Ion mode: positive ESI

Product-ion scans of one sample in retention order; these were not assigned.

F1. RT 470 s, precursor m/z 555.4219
555.4233 [100.0], 553.3500 [20.0], 553.6830 [16.4], 553.4124 [2.5], 133.0856 [1.4], 552.4217 [1.2], 235.1315 [1.0], 135.1185 [1.0], 210.1205 [1.0], 233.1312 [0.8], 209.1068 [0.8], 232.1312 [0.8], 113.1365 [0.8], 144.0758 [0.8]

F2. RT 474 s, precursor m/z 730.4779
730.4758 [100.0], 728.4968 [12.0], 727.9963 [6.3], 311.2943 [5.9], 312.2930 [4.1], 89.0594 [2.8], 313.2972 [2.2], 727.4781 [2.2], 133.0831 [2.2], 221.1394 [2.1], 728.5791 [1.8], 227.1292 [1.8], 166.0863 [1.5], 659.4695 [1.5]

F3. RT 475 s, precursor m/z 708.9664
708.9653 [100.0], 705.5041 [78.6], 706.5031 [34.8], 705.9756 [9.9], 704.5007 [8.1], 133.0871 [7.1], 706.9880 [5.4], 177.1113 [3.1], 221.1407 [3.1], 175.1299 [2.2], 706.1109 [2.1], 199.1244 [1.8], 675.9732 [1.8], 697.9760 [1.8]

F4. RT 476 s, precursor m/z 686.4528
686.4500 [100.0], 683.9683 [8.1], 684.4765 [6.4], 312.3005 [5.3], 89.0599 [3.5], 311.2925 [3.3], 684.5629 [3.2], 683.5120 [2.2], 177.1142 [2.0], 199.1242 [1.9], 675.4606 [1.7], 675.9694 [1.5], 549.3423 [1.4], 210.1172 [1.4]

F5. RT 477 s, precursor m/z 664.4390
661.4778 [100.0], 664.4395 [94.1], 660.4719 [49.7], 662.4778 [21.9], 661.9594 [8.6], 133.0854 [4.6], 89.0573 [4.3], 177.1134 [3.7], 243.1532 [2.0], 221.1345 [1.7], 117.0906 [1.4], 375.2004 [1.4], 483.3650 [1.3], 221.1589 [1.2]

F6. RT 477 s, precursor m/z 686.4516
686.4504 [100.0], 684.4713 [13.2], 683.9687 [10.3], 133.0843 [5.7], 311.2953 [5.0], 684.5621 [4.5], 177.1121 [3.9], 665.4690 [3.0], 675.9518 [3.0], 683.4890 [3.0], 385.3622 [2.9], 221.1384 [2.7], 503.3397 [2.7], 285.2795 [2.5]

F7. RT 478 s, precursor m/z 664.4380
664.4381 [100.0], 661.4782 [60.0], 660.4724 [25.0], 662.4753 [16.7], 661.9617 [9.0], 177.1087 [4.2], 89.0586 [4.0], 133.0855 [2.6], 653.4486 [2.1], 221.1371 [2.0], 653.9479 [1.9], 297.3237 [1.8], 199.1261 [1.6], 283.1637 [1.4]

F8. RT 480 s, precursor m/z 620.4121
620.4108 [100.0], 617.4532 [34.7], 540.0041 [24.7], 245.9373 [13.7], 558.0197 [11.6], 331.9571 [10.8], 393.9738 [9.3], 289.9438 [9.3], 475.9902 [9.3], 243.9409 [8.2], 477.9918 [8.0], 618.4399 [7.5], 246.9207 [6.8], 351.9583 [6.6]

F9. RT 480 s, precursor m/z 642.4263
642.4238 [100.0], 639.9478 [8.5], 640.4532 [7.1], 133.0841 [5.4], 89.0567 [3.1], 177.1118 [2.5], 631.9337 [2.3], 317.1721 [2.1], 639.4539 [1.6], 640.5432 [1.6], 111.1158 [1.4], 311.2963 [1.4], 358.7645 [1.4], 85.0994 [1.3]

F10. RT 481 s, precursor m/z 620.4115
620.4105 [100.0], 540.0044 [35.4], 558.0148 [18.9], 477.9838 [13.0], 245.9357 [12.8], 393.9709 [11.6], 617.4523 [11.6], 331.9541 [10.5], 455.9869 [9.6], 247.9314 [9.4], 475.9967 [8.9], 243.9420 [8.4], 269.9364 [8.3], 413.9755 [7.3]

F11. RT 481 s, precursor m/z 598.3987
598.3984 [100.0], 595.9169 [5.4], 596.4189 [4.4], 133.0844 [3.2], 461.2720 [2.4], 117.0890 [2.0], 595.4418 [1.6], 166.0927 [1.5], 587.9023 [1.4], 243.1465 [1.3], 595.3960 [1.2], 596.6901 [1.0], 210.1221 [1.0], 124.0820 [0.9]

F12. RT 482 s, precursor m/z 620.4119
620.4112 [100.0], 540.0029 [30.8], 393.9703 [14.1], 558.0140 [12.8], 477.9879 [12.2], 475.9902 [10.2], 245.9377 [10.1], 331.9534 [9.6], 290.9277 [9.4], 455.9870 [8.1], 287.9471 [7.1], 617.4468 [6.9], 247.9317 [6.8], 289.9436 [6.8]

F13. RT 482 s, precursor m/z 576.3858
576.3830 [100.0], 573.4243 [8.3], 565.3973 [4.6], 574.4155 [3.6], 177.1108 [3.4], 133.0866 [2.9], 573.9089 [2.8], 89.0591 [2.1], 565.8958 [1.8], 181.2094 [1.3], 188.1031 [1.3], 221.1420 [1.3], 155.1010 [1.3], 199.1253 [1.1]

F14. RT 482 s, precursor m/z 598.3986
598.3966 [100.0], 89.0594 [4.8], 595.9154 [4.6], 596.4233 [4.0], 587.4081 [2.1], 596.5032 [1.9], 177.1143 [1.8], 133.0851 [1.6], 595.4024 [1.6], 587.9034 [1.5], 358.2777 [1.5], 232.1298 [1.4], 461.2630 [1.3], 565.3991 [1.2]

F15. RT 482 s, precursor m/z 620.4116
620.4117 [100.0], 540.0040 [54.1], 477.9888 [26.9], 245.9372 [22.6], 558.0164 [22.2], 393.9704 [20.9], 287.9468 [19.0], 475.9959 [18.0], 246.9198 [17.8], 269.9363 [16.1], 413.9749 [15.7], 247.9330 [14.1], 331.9551 [13.9], 455.9881 [13.2]

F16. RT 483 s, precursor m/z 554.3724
554.3731 [100.0], 551.3889 [6.6], 552.3915 [3.4], 89.0583 [3.1], 221.1351 [1.8], 133.0847 [1.7], 543.8872 [1.6], 543.3716 [1.2], 127.1499 [1.1], 188.1033 [1.1], 471.3214 [1.1], 99.1164 [1.1], 417.2410 [1.1], 499.3494 [1.0]

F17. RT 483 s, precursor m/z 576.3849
576.3846 [100.0], 574.4052 [3.9], 89.0605 [3.5], 133.0848 [3.4], 573.9070 [3.4], 177.1150 [2.8], 565.3976 [2.6], 573.4353 [2.5], 573.3696 [2.4], 565.8940 [2.1], 199.1244 [1.7], 99.1202 [1.5], 437.2461 [1.3], 232.1364 [1.2]

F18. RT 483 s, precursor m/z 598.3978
598.3986 [100.0], 595.9156 [4.4], 133.0854 [3.9], 596.4245 [2.5], 595.4088 [2.5], 413.3445 [2.4], 587.4073 [2.2], 596.4874 [2.0], 587.9178 [1.8], 188.1047 [1.6], 276.1617 [1.6], 113.1301 [1.5], 461.2645 [1.4], 197.2267 [1.3]

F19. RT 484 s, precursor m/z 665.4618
665.4597 [100.0], 663.4451 [17.0], 409.2202 [5.2], 505.3598 [3.6], 662.4748 [2.3], 477.3554 [2.0], 211.0987 [1.9], 455.3682 [1.9], 663.9303 [1.5], 125.0981 [1.5], 209.0758 [1.5], 478.3647 [1.4], 662.4305 [1.4], 506.3511 [1.2]

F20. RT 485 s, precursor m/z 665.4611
665.4602 [100.0], 663.4457 [16.1], 409.2180 [5.9], 477.3574 [5.4], 455.3673 [3.9], 662.4669 [2.1], 506.3459 [1.9], 171.1005 [1.8], 211.0981 [1.7], 209.0836 [1.6], 410.2209 [1.6], 183.1026 [1.3], 184.0782 [1.3], 172.0961 [1.3]

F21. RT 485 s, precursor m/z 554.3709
554.3701 [100.0], 551.3939 [4.8], 133.0819 [3.0], 552.3920 [2.9], 89.0610 [2.4], 254.1421 [2.0], 544.3912 [1.7], 210.1208 [1.6], 144.0719 [1.4], 166.0896 [1.2], 123.0825 [1.2], 417.2420 [1.1], 197.2234 [1.1], 358.2699 [1.1]

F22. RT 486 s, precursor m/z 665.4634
665.4593 [100.0], 663.4493 [19.8], 409.2195 [9.3], 505.3474 [8.3], 477.3564 [5.9], 227.1255 [4.7], 662.4657 [4.5], 211.0950 [4.0], 445.3132 [3.1], 410.2269 [2.8], 335.1781 [2.6], 663.9448 [2.6], 143.1026 [2.5], 506.3633 [2.3]

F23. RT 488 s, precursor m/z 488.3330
488.3333 [100.0], 233.1162 [20.0], 485.3944 [3.5], 481.2682 [3.1], 188.1033 [2.5], 199.1217 [2.5], 384.2900 [2.5], 233.1666 [2.4], 477.3347 [2.4], 168.1008 [2.3], 133.0868 [2.2], 89.0592 [2.0], 210.1628 [2.0], 485.3688 [2.0]

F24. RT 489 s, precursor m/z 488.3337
488.3323 [100.0], 233.1137 [23.6], 177.1126 [6.2], 195.1239 [4.0], 235.1284 [3.5], 234.1195 [3.4], 485.3583 [3.2], 144.0790 [2.8], 329.6668 [2.7], 479.8276 [2.6], 85.0964 [2.5], 214.1598 [2.5], 246.1255 [2.4], 254.0874 [2.4]

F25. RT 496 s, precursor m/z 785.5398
785.5398 [100.0], 783.5466 [23.3], 783.5071 [14.2], 782.5363 [11.9], 781.5472 [8.6], 782.3255 [8.1], 133.0893 [7.5], 385.2893 [6.3], 603.5294 [6.2], 501.3020 [5.9], 783.6076 [5.9], 391.2703 [5.8], 517.2795 [5.6], 197.2281 [5.5]

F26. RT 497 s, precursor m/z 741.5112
741.5150 [100.0], 739.5376 [9.6], 739.4766 [8.8], 89.0548 [5.5], 197.1285 [4.6], 197.2250 [4.6], 737.9771 [4.3], 554.3926 [4.1], 738.5201 [4.1], 177.1190 [3.9], 737.5238 [3.6], 566.4612 [3.5], 175.1340 [3.3], 287.1477 [3.2]

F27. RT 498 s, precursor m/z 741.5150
741.5172 [100.0], 739.4838 [16.6], 739.5160 [13.8], 739.9914 [7.0], 133.0884 [6.5], 89.0651 [5.9], 367.7458 [5.6], 469.3556 [5.5], 737.5165 [5.3], 153.0731 [4.9], 293.2094 [4.9], 483.3673 [4.9], 470.3430 [4.5], 629.4986 [4.5]

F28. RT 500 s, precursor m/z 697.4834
697.4836 [100.0], 695.4993 [11.0], 695.4587 [10.6], 694.4951 [7.9], 169.0847 [6.5], 681.5256 [6.5], 506.3533 [5.4], 515.4203 [5.4], 416.3434 [5.3], 559.3738 [5.3], 95.0479 [5.1], 167.1096 [4.8], 371.2177 [4.8], 606.3828 [4.8]

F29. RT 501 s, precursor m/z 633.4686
633.4679 [100.0], 631.4263 [16.5], 631.4871 [15.3], 630.4612 [10.9], 630.4247 [6.2], 311.2915 [5.8], 247.1711 [5.2], 631.3550 [5.1], 255.2063 [4.6], 311.1837 [4.2], 421.2210 [4.2], 381.2484 [3.9], 433.3238 [3.7], 511.3857 [3.7]

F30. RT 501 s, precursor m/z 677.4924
677.4882 [100.0], 675.4760 [17.8], 674.4681 [14.0], 171.0618 [5.1], 179.1157 [3.8], 185.1016 [3.6], 236.1138 [3.5], 177.1357 [3.3], 641.4656 [3.3], 264.1819 [3.2], 630.7345 [3.1], 215.0876 [2.8], 534.4120 [2.8], 675.6017 [2.8]

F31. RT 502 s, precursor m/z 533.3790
533.3802 [100.0], 531.3746 [8.0], 327.2149 [3.3], 530.3699 [3.2], 530.3919 [3.2], 530.9008 [2.9], 102.0676 [2.7], 185.1180 [2.7], 275.1179 [2.4], 141.1692 [2.2], 173.0786 [2.2], 531.4384 [2.2], 313.2705 [2.1], 137.0568 [2.0]

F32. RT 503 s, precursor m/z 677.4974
677.4951 [100.0], 675.4385 [8.3], 675.4748 [7.3], 674.4802 [3.8], 674.4573 [3.5], 489.3498 [3.4], 218.0724 [3.1], 209.0800 [2.9], 592.3853 [2.7], 331.1863 [2.4], 173.0997 [2.3], 117.0726 [2.1], 591.3597 [2.0], 138.1350 [2.0]

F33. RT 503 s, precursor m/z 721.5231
721.5218 [100.0], 718.5507 [23.5], 717.5484 [15.3], 719.4904 [14.8], 719.5462 [10.7], 636.4097 [2.8], 193.0880 [2.7], 706.5054 [2.4], 209.1982 [2.4], 246.1093 [2.3], 155.0738 [2.2], 124.0830 [2.2], 185.1151 [2.2], 287.1523 [2.2]

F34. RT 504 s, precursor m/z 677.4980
677.4924 [100.0], 675.4656 [12.0], 675.4979 [9.3], 674.4547 [5.7], 673.4908 [3.3], 674.5137 [3.1], 675.3937 [2.5], 199.0969 [2.3], 287.1416 [2.1], 551.3560 [2.1], 541.8145 [2.0], 675.9222 [1.9], 314.1912 [1.8], 674.6561 [1.8]

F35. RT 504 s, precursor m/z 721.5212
721.5187 [100.0], 717.5458 [22.3], 718.5521 [19.9], 719.5099 [9.1], 719.5430 [7.6], 718.4645 [4.3], 199.1813 [3.3], 155.0696 [2.7], 97.0995 [2.5], 211.0894 [2.4], 245.9328 [2.4], 669.0840 [2.3], 405.2054 [2.2], 534.3640 [2.2]

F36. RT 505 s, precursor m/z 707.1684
707.1702 [100.0], 705.4984 [19.1], 704.5112 [17.9], 703.4960 [14.6], 299.0611 [10.3], 447.1214 [6.4], 371.0974 [6.3], 225.0424 [6.0], 357.0667 [6.0], 356.0600 [5.8], 446.1136 [4.7], 266.9989 [4.4], 339.3356 [4.4], 431.0940 [4.3]

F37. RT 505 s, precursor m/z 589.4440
589.4422 [100.0], 587.4195 [8.2], 173.1348 [5.5], 117.0903 [5.0], 409.3448 [4.9], 221.1108 [3.8], 586.4208 [3.7], 233.1775 [3.5], 252.1872 [3.2], 586.7012 [2.9], 137.1026 [2.6], 411.3580 [2.5], 281.2862 [2.4], 427.3555 [2.4]

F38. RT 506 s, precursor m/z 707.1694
707.1658 [100.0], 703.4969 [23.0], 705.4813 [15.4], 704.5216 [15.0], 704.4851 [12.0], 299.0690 [11.2], 705.5324 [10.6], 357.0649 [9.4], 356.0703 [8.7], 374.1092 [8.4], 372.0952 [8.2], 266.9932 [8.0], 301.0381 [8.0], 243.1031 [7.9]

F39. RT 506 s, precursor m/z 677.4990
677.4978 [100.0], 675.4765 [13.0], 674.4691 [6.3], 674.5189 [5.7], 199.0925 [2.8], 675.3504 [2.5], 673.5387 [1.9], 591.4354 [1.8], 241.0703 [1.7], 641.4919 [1.7], 265.1516 [1.6], 323.2268 [1.5], 643.4457 [1.5], 398.2745 [1.4]

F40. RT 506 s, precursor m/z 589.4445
589.4435 [100.0], 175.1329 [8.8], 587.4163 [5.5], 587.4605 [3.8], 411.3640 [2.8], 427.3478 [2.8], 99.0789 [2.7], 586.3874 [2.6], 227.2062 [2.2], 463.3150 [2.2], 153.0471 [2.1], 251.1906 [2.1], 571.4246 [2.1], 586.0246 [2.0]

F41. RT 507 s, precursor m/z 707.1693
707.1686 [100.0], 705.4839 [27.9], 705.5261 [23.3], 703.4814 [18.8], 373.1030 [13.1], 703.5220 [12.0], 704.4697 [11.5], 301.0558 [10.4], 341.0174 [9.8], 281.1367 [9.5], 355.0760 [8.6], 357.0645 [8.4], 447.1255 [8.2], 281.0720 [8.0]

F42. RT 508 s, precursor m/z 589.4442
589.4431 [100.0], 175.1345 [9.4], 395.3631 [6.7], 117.0928 [6.4], 413.3735 [4.2], 587.4333 [4.2], 558.0177 [4.0], 145.1225 [3.7], 115.1125 [3.7], 137.1331 [3.0], 133.1019 [2.9], 357.3196 [2.8], 173.1501 [2.7], 171.0600 [2.5]

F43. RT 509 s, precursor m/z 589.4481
589.4427 [100.0], 587.4437 [6.3], 395.3647 [3.7], 587.5415 [3.5], 587.5874 [3.4], 127.0359 [3.0], 263.1783 [2.8], 396.3684 [2.8], 291.2201 [2.4], 413.3727 [2.4], 585.5062 [2.2], 586.3666 [2.2], 504.3402 [2.0], 139.0736 [1.9]

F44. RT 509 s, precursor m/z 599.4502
599.4460 [100.0], 597.4616 [15.0], 597.4305 [11.5], 149.1358 [11.3], 115.1126 [8.3], 99.0760 [6.5], 173.0797 [6.3], 411.3644 [6.3], 173.1564 [6.0], 295.3082 [6.0], 597.0667 [6.0], 416.3339 [5.4], 243.1746 [5.2], 260.2299 [5.2]

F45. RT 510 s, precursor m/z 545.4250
545.4175 [100.0], 407.2175 [5.7], 419.2892 [4.2], 189.0966 [3.2], 543.3816 [3.2], 543.4267 [2.8], 81.0288 [2.7], 111.0774 [2.7], 348.1823 [2.7], 526.1422 [2.7], 542.3914 [2.7], 124.0822 [2.5], 231.0304 [2.5], 135.0768 [2.4]

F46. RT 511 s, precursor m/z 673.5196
673.5149 [100.0], 671.4670 [18.3], 189.1134 [7.7], 417.2231 [7.4], 227.1292 [6.8], 662.4520 [6.6], 670.4529 [6.5], 387.2292 [6.1], 670.4819 [6.1], 245.1337 [5.8], 267.2852 [5.8], 640.9814 [5.6], 565.3424 [5.3], 633.0137 [5.1]

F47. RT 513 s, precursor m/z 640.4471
640.4440 [100.0], 637.4461 [25.3], 637.4888 [16.9], 313.2833 [12.9], 638.4733 [10.1], 346.2055 [9.8], 357.2316 [9.0], 217.1995 [8.7], 93.0309 [8.4], 279.2238 [7.9], 415.3262 [7.9], 535.2767 [7.9], 638.5152 [7.9], 160.9806 [7.6]

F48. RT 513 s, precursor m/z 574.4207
317.1731 [100.0], 574.4187 [47.6], 571.4160 [42.9], 319.1855 [33.8], 572.3688 [28.6], 572.4517 [22.5], 318.1640 [19.0], 139.1560 [18.6], 386.3603 [18.6], 572.0419 [16.4], 301.1820 [13.0], 95.0117 [12.1], 169.1048 [10.8], 119.0871 [10.4]

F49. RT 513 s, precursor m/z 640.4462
640.4456 [100.0], 637.4528 [12.2], 638.4757 [10.6], 411.3659 [7.2], 637.4982 [5.8], 330.2388 [5.2], 395.3683 [5.2], 174.0785 [5.0], 133.0639 [4.9], 638.3846 [4.6], 313.2603 [4.3], 411.2730 [4.3], 637.3909 [4.3], 149.1325 [4.0]

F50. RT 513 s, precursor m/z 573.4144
573.4092 [100.0], 317.1742 [80.5], 571.4270 [32.4], 319.1829 [24.3], 318.1833 [12.9], 227.0764 [9.9], 564.9201 [8.4], 91.0514 [8.1], 511.2768 [8.1], 277.1438 [7.8], 430.3703 [7.5], 238.2180 [7.2], 315.1531 [7.2], 204.1813 [6.9]

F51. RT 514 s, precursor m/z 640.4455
640.4457 [100.0], 637.4468 [16.1], 638.4604 [10.5], 411.3668 [8.6], 223.0924 [6.9], 637.3182 [6.9], 637.4043 [6.5], 257.2444 [6.3], 412.3608 [5.9], 115.1120 [5.5], 225.1511 [5.0], 600.5062 [4.8], 397.2294 [4.7], 209.0801 [4.6]

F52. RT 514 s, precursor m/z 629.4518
185.1315 [100.0], 627.4764 [78.6], 214.1547 [64.3], 627.4238 [55.3], 328.2992 [49.1], 81.0328 [40.2], 626.4435 [40.2], 626.9279 [35.7], 81.0675 [34.8], 173.1559 [33.9], 258.2175 [32.1], 411.3641 [32.1], 545.3621 [30.4], 81.0784 [29.5]

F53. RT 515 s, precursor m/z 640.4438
640.4454 [100.0], 637.4596 [14.2], 637.9639 [10.8], 638.4528 [10.6], 412.3617 [8.7], 411.3626 [7.5], 214.1579 [6.6], 637.3937 [5.8], 115.1127 [5.0], 217.1450 [4.0], 436.3776 [3.6], 626.5132 [3.5], 127.1655 [3.4], 379.2938 [3.4]

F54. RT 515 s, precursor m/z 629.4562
627.4607 [100.0], 329.2280 [82.0], 117.0920 [69.0], 115.1110 [63.0], 185.1309 [57.0], 371.2431 [54.0], 214.1509 [50.0], 272.1971 [48.0], 81.0333 [41.0], 626.4137 [39.0], 90.0659 [37.0], 231.2012 [36.0], 191.9150 [32.0], 211.0880 [32.0]

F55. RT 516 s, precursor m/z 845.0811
845.0811 [100.0], 843.5550 [26.7], 841.5894 [19.8], 504.3155 [12.9], 842.1013 [10.9], 842.5921 [9.9], 217.0922 [8.7], 227.1242 [8.7], 154.1358 [8.4], 841.7060 [8.2], 758.5439 [7.9], 273.1846 [7.7], 331.1927 [7.2], 705.6119 [7.2]

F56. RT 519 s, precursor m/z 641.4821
639.4622 [100.0], 639.4987 [92.7], 211.0912 [82.9], 638.3990 [80.5], 133.0882 [65.9], 322.1805 [58.5], 181.0498 [43.9], 638.4560 [41.5], 423.3766 [40.2], 639.4123 [39.0], 95.0449 [37.8], 386.2440 [36.6], 422.3070 [36.6], 305.8727 [35.4]

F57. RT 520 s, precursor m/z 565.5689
565.5704 [100.0], 310.3093 [56.2], 282.2819 [49.6], 311.3080 [17.8], 563.3640 [15.2], 562.4324 [14.4], 562.5623 [11.1], 283.2809 [11.0], 281.2836 [9.5], 273.1888 [7.9], 309.3250 [7.8], 312.3160 [6.6], 563.5988 [5.8], 563.4551 [5.7]

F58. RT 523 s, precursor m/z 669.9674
669.9646 [100.0], 667.5065 [46.7], 667.5703 [20.1], 411.3668 [18.4], 209.0812 [15.6], 415.1915 [14.3], 666.4378 [13.9], 304.1733 [13.5], 412.3771 [13.1], 666.6945 [12.7], 175.1285 [12.3], 613.4711 [12.3], 330.9912 [11.1], 666.5015 [11.1]

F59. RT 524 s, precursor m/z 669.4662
669.4656 [100.0], 667.4676 [16.2], 666.4763 [11.2], 667.5089 [10.7], 387.2020 [10.6], 666.4301 [8.9], 411.3696 [7.1], 236.2392 [6.5], 101.0686 [5.5], 589.4649 [5.5], 501.2756 [5.4], 333.2191 [5.2], 340.2936 [5.2], 411.3024 [5.2]

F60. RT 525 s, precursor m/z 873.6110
869.5535 [100.0], 871.6486 [89.6], 869.6274 [85.4], 117.0911 [70.9], 490.3602 [64.6], 827.2641 [64.6], 99.0405 [62.5], 199.0259 [60.4], 703.1974 [60.4], 175.1304 [58.4], 637.4743 [58.4], 789.1254 [56.3], 115.0806 [54.2], 757.0250 [54.2]

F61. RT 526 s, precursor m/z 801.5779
801.5691 [100.0], 799.5431 [22.1], 797.6058 [19.0], 102.0626 [11.8], 207.1366 [11.8], 797.2977 [11.8], 376.2230 [10.6], 619.4469 [10.6], 81.0690 [10.0], 295.1545 [10.0], 545.8057 [10.0], 179.1466 [9.3], 243.1566 [9.0], 175.1290 [8.7]

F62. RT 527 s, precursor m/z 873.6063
873.5984 [100.0], 871.6162 [26.9], 871.1142 [10.6], 370.7652 [9.6], 871.3913 [9.4], 165.1201 [8.9], 479.2027 [8.6], 703.4604 [8.6], 259.1042 [8.1], 117.0894 [7.9], 273.2183 [7.9], 386.9759 [7.9], 419.2574 [7.9], 704.9705 [7.4]

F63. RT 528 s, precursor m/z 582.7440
411.3610 [100.0], 412.3672 [29.9], 171.1719 [11.7], 413.3701 [9.8], 289.1794 [9.5], 99.0323 [9.2], 89.0574 [9.0], 232.9886 [9.0], 247.8300 [9.0], 117.0921 [8.7], 225.1686 [8.7], 313.1975 [8.4], 215.1434 [7.3], 303.1894 [7.3]

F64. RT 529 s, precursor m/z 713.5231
713.5140 [100.0], 181.0554 [8.2], 415.2174 [8.0], 711.5491 [7.6], 663.3984 [7.1], 99.0785 [6.9], 137.0930 [6.0], 559.3917 [6.0], 697.5430 [6.0], 347.2894 [5.8], 698.3312 [5.8], 195.1509 [5.6], 461.2899 [5.6], 711.4745 [5.6]

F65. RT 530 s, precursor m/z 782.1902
782.1927 [100.0], 779.5735 [19.4], 360.0338 [13.9], 117.0907 [12.8], 225.0417 [11.0], 372.1037 [9.7], 373.0881 [9.2], 167.0576 [8.6], 273.1057 [8.1], 351.7316 [7.9], 357.0760 [7.9], 469.3076 [7.7], 779.5328 [7.5], 780.5408 [7.5]

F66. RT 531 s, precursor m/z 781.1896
781.1877 [100.0], 373.0983 [21.4], 371.1039 [16.6], 777.5132 [10.6], 300.0754 [10.3], 372.0920 [9.7], 505.1076 [9.4], 357.0781 [9.2], 223.0609 [9.0], 699.0040 [9.0], 284.0350 [7.8], 367.2110 [7.4], 356.0783 [7.1], 225.0650 [6.7]

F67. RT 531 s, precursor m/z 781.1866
781.1854 [100.0], 373.1007 [16.5], 779.5634 [13.1], 445.1172 [10.6], 299.0615 [10.1], 446.1125 [9.9], 779.5198 [9.9], 372.1029 [9.4], 777.5057 [7.3], 429.0806 [7.2], 698.9742 [7.0], 355.0665 [6.8], 777.5738 [6.8], 233.1821 [6.6]

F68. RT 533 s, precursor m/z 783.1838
781.1837 [100.0], 783.1876 [46.4], 300.0618 [9.9], 779.9030 [9.0], 779.5617 [7.7], 780.7845 [7.5], 757.5180 [7.3], 206.1398 [7.0], 227.8140 [7.0], 780.5748 [6.8], 781.4406 [6.8], 208.0325 [6.6], 779.0190 [6.4], 175.1381 [6.2]

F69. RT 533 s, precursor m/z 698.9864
698.9927 [100.0], 696.3167 [9.9], 438.2359 [9.2], 696.5142 [8.5], 190.9011 [8.3], 697.4467 [8.3], 281.1302 [7.8], 483.3639 [7.6], 157.1221 [7.4], 696.9901 [7.4], 445.2722 [7.1], 696.7984 [7.1], 153.0863 [6.9], 261.2215 [6.9]

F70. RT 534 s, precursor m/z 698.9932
698.9847 [100.0], 117.0916 [25.7], 697.4671 [18.5], 695.5289 [16.4], 696.5534 [12.2], 696.5028 [9.0], 214.1517 [7.7], 438.3745 [7.7], 185.1263 [7.2], 694.9102 [7.2], 696.4351 [7.2], 697.3247 [7.2], 661.5197 [7.0], 137.1051 [6.8]

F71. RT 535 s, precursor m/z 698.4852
698.4855 [100.0], 190.9039 [7.6], 695.4508 [7.6], 173.1530 [6.8], 696.5366 [6.2], 696.5058 [5.5], 695.5079 [5.4], 111.0485 [3.8], 558.8486 [3.5], 682.4826 [3.3], 87.0416 [3.2], 577.3783 [3.2], 185.1320 [3.1], 334.0943 [3.0]

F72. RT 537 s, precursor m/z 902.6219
902.6262 [100.0], 899.5994 [13.3], 339.8959 [13.0], 900.6602 [11.7], 613.4418 [11.4], 899.6859 [11.0], 137.0552 [10.7], 175.1340 [10.7], 289.0985 [10.4], 780.0510 [10.1], 342.2219 [9.7], 866.0789 [9.4], 563.4122 [9.1], 233.0246 [8.8]

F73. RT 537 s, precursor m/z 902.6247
902.6218 [100.0], 901.0998 [17.3], 900.1460 [16.7], 899.6484 [14.1], 175.1251 [13.2], 540.0092 [12.0], 817.5241 [11.6], 185.1204 [10.4], 401.0428 [10.4], 726.9713 [10.1], 629.4145 [9.7], 413.3857 [9.4], 895.8412 [9.4], 885.6409 [9.1]

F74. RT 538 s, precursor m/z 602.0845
411.3631 [100.0], 412.3683 [35.0], 600.4526 [13.9], 600.4974 [12.6], 267.1754 [9.8], 413.3723 [9.8], 585.3999 [9.1], 599.6698 [8.8], 599.4510 [8.3], 125.1007 [8.1], 371.2479 [8.1], 599.4122 [8.1], 414.3801 [7.8], 455.1755 [7.8]

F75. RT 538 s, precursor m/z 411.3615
411.3672 [100.0], 107.0545 [7.4], 97.0636 [5.6], 267.1189 [5.6], 392.9792 [5.2], 308.1729 [4.9], 95.0809 [4.7], 133.1069 [4.7], 143.1227 [4.7], 262.8768 [4.5], 242.9235 [4.2], 282.1029 [4.2], 395.3776 [4.2], 409.1640 [4.2]

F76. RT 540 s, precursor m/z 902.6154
902.6241 [100.0], 117.0900 [12.0], 478.3667 [9.5], 899.6173 [9.5], 381.1944 [9.2], 898.8581 [9.2], 286.9488 [9.0], 900.1643 [8.7], 303.1933 [8.4], 900.6716 [8.4], 873.7515 [8.2], 581.4205 [7.6], 98.9789 [7.3], 217.1472 [7.1]

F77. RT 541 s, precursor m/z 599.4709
411.3630 [100.0], 412.3653 [29.8], 413.3685 [7.8], 597.4694 [4.9], 205.0624 [4.8], 255.1220 [4.4], 123.0384 [4.3], 596.4327 [4.2], 247.8324 [3.5], 157.1079 [3.4], 81.0340 [3.2], 351.7339 [3.2], 411.4666 [3.2], 265.0984 [3.1]

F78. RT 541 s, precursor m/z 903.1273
903.1227 [100.0], 899.6178 [26.9], 901.6094 [17.3], 117.0920 [15.2], 679.9822 [12.7], 592.4345 [12.4], 174.0811 [11.7], 816.5463 [11.7], 876.2219 [10.6], 772.4907 [10.2], 156.0766 [9.9], 894.7686 [9.9], 249.1888 [9.5], 331.1782 [9.2]

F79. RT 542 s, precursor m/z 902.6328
902.6276 [100.0], 900.6461 [15.9], 673.4485 [9.9], 899.6658 [9.4], 243.1591 [8.9], 769.0315 [8.4], 899.6215 [7.3], 703.4977 [7.0], 267.1159 [6.8], 388.2410 [6.8], 874.8901 [6.8], 111.0777 [6.3], 505.2386 [6.3], 643.4408 [6.3]

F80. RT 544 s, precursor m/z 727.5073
727.5085 [100.0], 640.9462 [11.8], 725.4946 [8.9], 253.1605 [8.2], 725.6536 [7.9], 583.1351 [7.6], 117.0915 [7.4], 191.1321 [7.4], 420.2835 [7.4], 494.3180 [7.4], 495.2646 [7.4], 725.8452 [7.4], 725.5396 [7.1], 202.1113 [6.8]

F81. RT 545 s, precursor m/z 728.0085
728.0104 [100.0], 725.5457 [17.3], 726.4904 [16.4], 135.0018 [9.1], 704.5162 [8.8], 409.3300 [8.5], 272.1157 [8.2], 671.0148 [8.2], 316.2032 [7.6], 323.2008 [7.6], 124.0870 [7.3], 724.4359 [7.3], 195.1025 [7.0], 266.8687 [7.0]

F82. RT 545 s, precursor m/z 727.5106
727.5045 [100.0], 544.4018 [7.9], 431.2667 [7.0], 483.3474 [6.8], 101.0718 [6.5], 309.3264 [6.5], 443.3135 [6.5], 329.0661 [6.1], 251.1258 [5.8], 508.4016 [5.8], 724.2193 [5.8], 182.0889 [5.6], 189.1695 [5.6], 190.9065 [5.6]

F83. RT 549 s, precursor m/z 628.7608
628.7576 [100.0], 625.0427 [39.0], 626.5054 [23.4], 513.2716 [22.0], 626.6255 [15.6], 269.1318 [14.6], 166.1297 [13.2], 167.0542 [13.2], 287.9907 [12.7], 223.0957 [12.2], 227.9135 [12.2], 299.1082 [12.2], 429.2449 [11.7], 438.9939 [11.7]

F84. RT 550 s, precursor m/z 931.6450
931.6473 [100.0], 929.6566 [40.7], 175.1279 [21.0], 634.4904 [15.8], 459.3335 [15.3], 825.6601 [14.8], 197.0743 [13.9], 417.7656 [13.9], 177.1318 [12.4], 195.8043 [12.4], 287.7876 [12.4], 770.0430 [12.4], 272.1812 [12.0], 427.1899 [12.0]

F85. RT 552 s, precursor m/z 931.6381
931.6447 [100.0], 929.6921 [15.0], 929.2250 [12.1], 851.7650 [9.3], 928.6765 [8.5], 593.2492 [7.0], 649.4924 [6.7], 393.2542 [6.5], 513.2692 [6.5], 744.2050 [6.5], 621.4083 [6.2], 752.5910 [6.2], 420.9091 [5.9], 585.6887 [5.9]

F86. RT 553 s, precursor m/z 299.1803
299.1831 [100.0], 283.1718 [14.9], 130.1564 [13.2], 83.0482 [9.3], 297.2094 [8.9], 97.1044 [7.3], 279.1955 [7.0], 122.0768 [5.3]

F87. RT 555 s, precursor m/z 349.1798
349.1826 [100.0], 113.0671 [4.6], 347.2663 [3.8], 161.0905 [3.7], 263.0998 [3.1], 177.0531 [2.7], 347.1673 [2.7], 321.2871 [2.6], 331.2343 [2.6], 205.1230 [2.4], 305.0951 [2.3]

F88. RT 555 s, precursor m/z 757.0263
757.0319 [100.0], 754.1990 [13.4], 501.2818 [12.0], 213.1161 [11.3], 295.1768 [10.6], 697.1486 [9.6], 345.1880 [9.2], 732.9901 [9.2], 489.3311 [8.9], 754.0516 [8.9], 149.0686 [8.6], 413.1839 [8.6], 641.9495 [8.6], 103.1064 [8.2]

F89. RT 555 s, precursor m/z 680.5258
677.4787 [100.0], 665.7899 [57.2], 190.9053 [49.3], 317.2159 [46.7], 451.9561 [44.1], 281.1544 [40.2], 385.2878 [40.2], 231.0418 [39.0], 159.0497 [37.7], 394.3555 [37.7], 677.1393 [37.7], 644.5143 [36.4], 174.0987 [35.1], 318.1649 [35.1]

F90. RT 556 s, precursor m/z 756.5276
756.5324 [100.0], 753.5687 [11.3], 684.1047 [9.2], 753.0332 [7.4], 753.5178 [7.4], 753.4872 [6.9], 754.5497 [6.7], 283.0120 [6.0], 446.3153 [6.0], 117.0871 [5.8], 746.0165 [5.8], 124.0812 [5.3], 552.8401 [5.3], 157.1352 [5.1]

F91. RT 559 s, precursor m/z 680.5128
680.5160 [100.0], 677.7908 [21.7], 677.4611 [19.9], 677.3570 [14.1], 176.0525 [10.7], 454.2995 [10.4], 151.1518 [9.8], 192.0941 [9.8], 678.5505 [9.8], 615.0388 [9.2], 417.3029 [8.9], 240.9028 [8.3], 163.0492 [8.0], 419.0528 [8.0]
